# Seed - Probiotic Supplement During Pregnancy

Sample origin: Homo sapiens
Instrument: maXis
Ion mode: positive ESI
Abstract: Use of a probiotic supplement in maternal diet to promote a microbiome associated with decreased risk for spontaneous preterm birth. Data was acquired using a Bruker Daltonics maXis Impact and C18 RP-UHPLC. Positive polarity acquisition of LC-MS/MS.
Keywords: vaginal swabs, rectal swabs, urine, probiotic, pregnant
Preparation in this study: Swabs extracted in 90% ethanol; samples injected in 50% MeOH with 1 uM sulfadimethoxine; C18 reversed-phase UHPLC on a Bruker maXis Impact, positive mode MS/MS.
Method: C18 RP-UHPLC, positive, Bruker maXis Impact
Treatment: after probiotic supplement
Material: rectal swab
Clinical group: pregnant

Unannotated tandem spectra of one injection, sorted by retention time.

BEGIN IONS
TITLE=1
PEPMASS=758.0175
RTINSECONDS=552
80.9491 3
184.0739 2
337.1070 2
756.4988 3
758.0199 100
END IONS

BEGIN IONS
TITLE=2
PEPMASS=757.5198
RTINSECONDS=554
755.5459 1
757.5178 100
END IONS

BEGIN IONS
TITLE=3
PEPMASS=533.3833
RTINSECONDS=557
316.7984 5
318.7962 13
337.1038 6
363.7897 16
381.8004 7
408.7838 14
426.7965 5
453.7867 8
531.3922 14
533.3813 100
END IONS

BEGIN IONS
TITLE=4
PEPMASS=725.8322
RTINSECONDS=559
337.1061 1
380.2560 1
725.8313 100
END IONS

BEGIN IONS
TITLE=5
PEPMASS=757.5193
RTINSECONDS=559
284.8155 2
337.1074 2
757.5187 100
END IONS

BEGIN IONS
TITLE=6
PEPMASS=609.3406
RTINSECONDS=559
184.8892 8
607.3259 44
609.3439 100
END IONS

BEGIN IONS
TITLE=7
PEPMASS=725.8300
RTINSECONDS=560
175.1293 1
284.8212 1
337.1044 1
723.5565 1
725.8320 100
END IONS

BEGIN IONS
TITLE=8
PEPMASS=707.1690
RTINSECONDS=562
108.0860 1
115.0755 1
117.0908 2
137.1092 1
233.1770 1
281.0511 1
285.0122 1
299.0697 1
337.1077 1
343.0203 1
355.0739 2
356.0745 2
357.0677 2
361.0278 2
365.1345 1
372.1043 1
447.2955 1
707.1689 100
END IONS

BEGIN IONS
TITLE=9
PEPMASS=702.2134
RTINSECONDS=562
149.0431 15
207.0300 10
223.0642 68
266.9987 17
281.0538 24
285.0063 12
297.0821 11
299.0648 28
300.0679 10
341.0191 30
342.0186 17
355.0704 100
356.0716 51
357.0665 20
359.0281 38
371.1017 29
429.0865 22
430.0855 11
END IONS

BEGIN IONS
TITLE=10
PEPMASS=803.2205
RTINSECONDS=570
190.9063 4
801.6339 4
803.2219 100
END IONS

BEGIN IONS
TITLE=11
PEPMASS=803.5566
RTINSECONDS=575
190.9025 9
526.3593 5
737.5010 5
803.5558 100
END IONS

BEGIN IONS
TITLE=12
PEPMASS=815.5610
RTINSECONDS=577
186.1231 2
337.1069 3
815.5609 100
END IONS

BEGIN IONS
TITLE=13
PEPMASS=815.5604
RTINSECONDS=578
157.1019 1
184.0712 2
190.9022 2
337.1077 1
634.5636 1
815.5623 100
END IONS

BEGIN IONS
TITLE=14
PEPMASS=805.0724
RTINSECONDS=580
99.0809 7
117.0915 18
157.1023 9
175.1331 12
186.1235 12
233.1737 8
371.2413 7
389.2493 16
447.2953 16
505.3371 13
561.3656 8
563.3741 14
621.4169 17
679.4551 11
737.5040 10
802.8860 70
803.2214 100
803.5571 76
END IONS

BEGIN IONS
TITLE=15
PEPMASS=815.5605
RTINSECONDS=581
184.0758 1
186.1228 1
447.2914 1
815.5587 100
END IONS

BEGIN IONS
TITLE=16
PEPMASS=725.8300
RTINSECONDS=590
108.0857 10
117.0925 7
157.1230 6
447.2859 4
725.8296 100
END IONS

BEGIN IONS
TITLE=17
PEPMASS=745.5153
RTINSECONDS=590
190.9054 6
262.2520 6
300.0553 7
337.1055 11
343.0176 7
359.0345 9
745.5129 100
END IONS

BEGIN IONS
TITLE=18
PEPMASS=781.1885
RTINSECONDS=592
136.0698 1
149.0443 1
223.0635 1
224.0667 1
266.9993 2
283.0511 1
299.0603 2
300.0567 1
342.0157 1
355.0731 5
356.0725 2
357.0700 4
358.0695 2
359.0705 1
361.0262 2
373.0976 2
431.0881 2
781.1887 100
END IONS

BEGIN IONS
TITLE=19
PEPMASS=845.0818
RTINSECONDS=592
337.1102 2
784.1810 2
785.1882 1
843.5750 9
845.0831 100
END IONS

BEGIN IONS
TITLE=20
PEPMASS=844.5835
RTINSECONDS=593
117.0878 1
190.9028 1
337.1085 2
447.3007 1
781.2051 1
783.1868 1
844.5812 100
END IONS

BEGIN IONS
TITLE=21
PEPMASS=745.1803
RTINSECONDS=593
147.0646 4
149.0439 4
207.0335 3
281.0517 5
282.0527 3
283.0488 3
299.0596 6
300.0610 8
301.0616 4
337.1053 4
342.0202 4
359.0280 3
361.0273 3
415.0323 5
416.0262 3
417.0399 3
430.0843 3
745.1772 100
END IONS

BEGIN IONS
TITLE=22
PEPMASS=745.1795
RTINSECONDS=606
115.9657 1
190.9012 2
745.1785 100
END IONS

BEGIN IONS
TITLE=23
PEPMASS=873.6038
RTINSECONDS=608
190.9026 2
621.4175 1
744.8447 1
873.6038 100
END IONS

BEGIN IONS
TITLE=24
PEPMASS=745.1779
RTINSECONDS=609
108.0839 1
117.0920 2
190.9017 2
737.5109 1
745.1783 100
END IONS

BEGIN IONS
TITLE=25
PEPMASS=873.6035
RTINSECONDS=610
190.9032 1
679.4670 2
873.6031 100
END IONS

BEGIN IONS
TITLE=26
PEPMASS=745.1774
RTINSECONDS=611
115.9646 2
117.0915 2
190.8993 1
599.3106 1
745.1782 100
END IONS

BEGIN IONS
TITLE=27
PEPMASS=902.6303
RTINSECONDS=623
337.1031 2
563.3822 2
902.6252 100
END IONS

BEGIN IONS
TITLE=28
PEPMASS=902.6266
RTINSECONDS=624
899.6276 2
902.6233 100
END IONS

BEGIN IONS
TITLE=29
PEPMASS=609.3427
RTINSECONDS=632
115.9616 7
175.1314 4
223.0641 4
355.0749 5
607.3262 37
609.3414 100
END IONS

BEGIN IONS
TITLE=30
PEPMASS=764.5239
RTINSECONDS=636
763.5261 8
763.8528 7
764.1910 100
764.5295 75
764.6935 6
764.8610 72
END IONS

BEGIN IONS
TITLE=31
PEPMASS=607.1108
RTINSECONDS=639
87.0432 42
99.0797 31
115.0744 30
115.9628 72
117.0914 27
117.9598 100
175.1337 53
365.1367 26
366.1364 25
605.4185 51
END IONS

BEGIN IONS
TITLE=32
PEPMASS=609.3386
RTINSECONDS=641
87.0469 4
115.9633 6
117.0887 5
117.9597 6
157.1215 6
175.1302 4
355.0774 5
527.9341 4
606.3052 4
607.3306 33
609.3398 100
END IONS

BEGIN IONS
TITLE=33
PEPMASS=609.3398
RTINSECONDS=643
87.0426 13
108.0839 7
115.9636 9
117.0898 5
117.9627 6
355.0723 9
606.4236 5
607.3257 42
609.3386 100
END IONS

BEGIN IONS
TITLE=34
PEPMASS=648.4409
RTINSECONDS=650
115.9637 7
117.9593 3
213.9292 4
337.1048 33
338.1079 7
648.4402 100
END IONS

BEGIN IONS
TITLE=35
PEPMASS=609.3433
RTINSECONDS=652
115.9658 10
117.9607 6
223.0657 4
355.0794 8
496.3352 5
607.3231 34
609.3417 100
END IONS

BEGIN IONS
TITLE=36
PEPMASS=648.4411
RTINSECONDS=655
115.9642 1
117.9581 2
121.9548 1
203.0947 2
249.0626 2
307.1065 1
337.1055 17
338.1081 2
371.2490 1
438.2884 1
496.3267 1
648.4406 100
END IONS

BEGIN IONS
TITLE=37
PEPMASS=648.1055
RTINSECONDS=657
115.9647 2
174.0725 2
175.0698 2
233.1122 1
233.1715 1
247.0536 2
331.2091 2
337.1051 17
338.1093 3
447.2902 2
621.4107 2
648.1057 100
END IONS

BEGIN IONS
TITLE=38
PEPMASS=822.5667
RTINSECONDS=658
337.1070 4
423.2610 4
554.3764 5
764.1965 4
764.5279 25
764.8599 17
765.2015 11
822.5680 100
END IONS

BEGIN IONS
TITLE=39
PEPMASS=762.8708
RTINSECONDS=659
115.9634 66
117.9586 93
299.0647 50
408.2565 49
438.2827 75
467.3081 46
467.8194 56
505.3425 59
526.3663 56
554.3742 54
612.4293 68
621.4321 100
679.4655 44
END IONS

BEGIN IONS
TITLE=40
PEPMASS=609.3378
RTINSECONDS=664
117.9581 9
281.0492 4
285.0098 4
299.0594 6
355.0703 7
356.0742 10
607.3206 17
609.3434 100
END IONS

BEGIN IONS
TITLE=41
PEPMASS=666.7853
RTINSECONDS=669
117.9592 70
447.2844 21
663.4622 36
664.4658 30
666.7829 100
END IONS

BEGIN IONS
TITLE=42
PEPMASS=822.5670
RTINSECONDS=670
574.1672 2
764.1934 9
764.5303 9
764.8539 6
765.1960 4
822.5681 100
END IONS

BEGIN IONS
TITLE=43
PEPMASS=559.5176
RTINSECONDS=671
559.5168 100
END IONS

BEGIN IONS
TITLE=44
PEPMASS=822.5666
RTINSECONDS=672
667.8029 2
764.1902 7
764.5199 6
764.8621 3
822.5684 100
END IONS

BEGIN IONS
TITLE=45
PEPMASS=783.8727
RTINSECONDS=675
90.9773 4
117.9593 3
124.0856 4
337.1083 4
668.1143 3
764.5161 4
764.8580 5
781.1840 5
782.1880 8
783.8721 100
END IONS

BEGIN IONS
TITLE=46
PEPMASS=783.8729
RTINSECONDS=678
156.9868 2
667.4495 2
764.5320 4
781.1803 4
782.0233 2
782.1914 6
783.8721 100
END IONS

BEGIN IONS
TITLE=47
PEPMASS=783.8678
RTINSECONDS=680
107.9649 2
380.2451 2
667.4595 2
764.5214 3
781.1946 3
782.1887 4
783.8727 100
END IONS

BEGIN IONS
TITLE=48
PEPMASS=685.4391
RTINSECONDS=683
82.9440 6
685.4388 100
END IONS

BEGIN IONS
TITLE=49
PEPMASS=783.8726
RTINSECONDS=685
129.9860 1
226.9503 1
668.1216 1
781.1843 2
782.1909 1
783.8717 100
END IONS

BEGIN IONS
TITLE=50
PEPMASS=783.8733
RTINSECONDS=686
129.9874 1
409.2827 1
438.2893 2
467.8055 1
496.8506 1
764.1956 1
764.3744 1
781.1906 2
782.1946 3
783.8725 100
END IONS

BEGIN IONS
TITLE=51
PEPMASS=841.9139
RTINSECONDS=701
226.9536 20
265.9632 8
783.5358 6
783.8704 25
784.2079 11
784.5421 6
822.2334 7
822.8850 8
841.9130 100
END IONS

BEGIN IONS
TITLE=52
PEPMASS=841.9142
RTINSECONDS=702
158.9648 5
226.9512 11
265.9612 5
783.5364 15
783.8676 14
784.2089 14
784.5430 11
841.9108 100
END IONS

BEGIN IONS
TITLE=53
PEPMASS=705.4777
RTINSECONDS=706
90.9775 10
129.9876 11
158.9639 23
223.0658 16
226.9512 31
265.9672 22
355.0783 13
365.1350 45
686.8072 20
687.1355 26
687.4770 13
705.4763 100
END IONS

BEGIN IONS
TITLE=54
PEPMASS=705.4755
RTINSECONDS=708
90.9752 33
129.9879 22
158.9642 19
216.9259 25
226.9522 79
227.9554 17
265.9623 25
365.1378 100
687.1407 33
687.8057 23
705.4755 81
END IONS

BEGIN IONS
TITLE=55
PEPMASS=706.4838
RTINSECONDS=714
129.9868 1
158.9636 1
226.9527 3
265.9626 1
337.1046 1
365.1361 4
366.1354 1
669.0189 1
686.7959 1
695.2217 1
706.4831 100
END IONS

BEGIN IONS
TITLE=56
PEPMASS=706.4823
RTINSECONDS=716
90.9771 1
129.9903 1
158.9631 1
226.9501 2
265.9639 1
337.1021 1
365.1351 2
467.3111 1
706.4823 100
END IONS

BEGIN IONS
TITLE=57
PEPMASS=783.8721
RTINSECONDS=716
158.9663 1
226.9498 4
438.2868 2
707.1390 1
781.1977 1
782.0154 1
782.1836 2
782.2947 1
783.8718 100
END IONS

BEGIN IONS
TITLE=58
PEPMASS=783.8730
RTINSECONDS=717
64.9768 1
158.9618 2
188.9729 1
216.9230 2
226.9532 6
265.9658 3
706.4876 2
725.4852 1
781.1802 3
782.0342 2
782.1832 2
783.8736 100
END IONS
